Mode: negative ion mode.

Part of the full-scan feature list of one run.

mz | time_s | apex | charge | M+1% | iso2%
917.657 | 981 | 4.3e1 | - | - | -
1028.527 | 981 | 3.6e1 | - | - | -
452.332 | 981 | 3.1e1 | - | - | -
141.865 | 981 | 2.2e1 | - | - | -
123.903 | 981 | 2.1e1 | - | - | -
861.616 | 981 | 1.3e1 | - | - | -
655.488 | 982 | 5.7e1 | - | - | -
831.619 | 982 | 2.7e1 | - | - | -
916.667 | 982 | 4.3e1 | - | - | -
909.723 | 982 | 4.1e1 | - | - | -
803.540 | 982 | 1.9e1 | - | - | -
241.792 | 982 | 1.9e1 | - | - | -
812.359 | 982 | 1.7e1 | - | - | -
848.344 | 982 | 1.4e1 | - | - | -
485.290 | 983 | 5.3e1 | - | - | -
125.928 | 983 | 3.1e1 | - | - | -
409.277 | 983 | 2.2e1 | - | - | -
575.438 | 983 | 5.8e1 | - | - | -
234.816 | 983 | 3.0e1 | - | - | -
201.805 | 983 | 2.1e1 | - | - | -
184.864 | 983 | 1.9e1 | - | - | -
453.344 | 984 | 4.5e1 | - | - | -
698.502 | 984 | 2.3e1 | - | - | -
118.901 | 984 | 1.3e1 | - | - | -
1105.821 | 984 | 1.0e1 | - | - | -
681.516 | 984 | 3.8e1 | - | - | -
925.230 | 984 | 2.3e1 | - | - | -
670.500 | 984 | 2.2e1 | - | - | -
293.183 | 984 | 2.2e1 | - | - | -
225.801 | 984 | 1.6e1 | - | - | -
178.842 | 984 | 1.6e1 | - | - | -
808.353 | 985 | 5.9e1 | 1 | 61 | -
437.334 | 985 | 4.4e1 | - | - | -
577.423 | 985 | 1.6e1 | - | - | -
164.836 | 985 | 4.6e1 | - | - | -
931.680 | 985 | 3.4e1 | - | - | -
1028.540 | 985 | 3.2e1 | 1 | 74 | -
930.663 | 985 | 2.6e1 | - | - | -
847.618 | 985 | 2.0e1 | - | - | -
125.931 | 985 | 2.0e1 | - | - | -
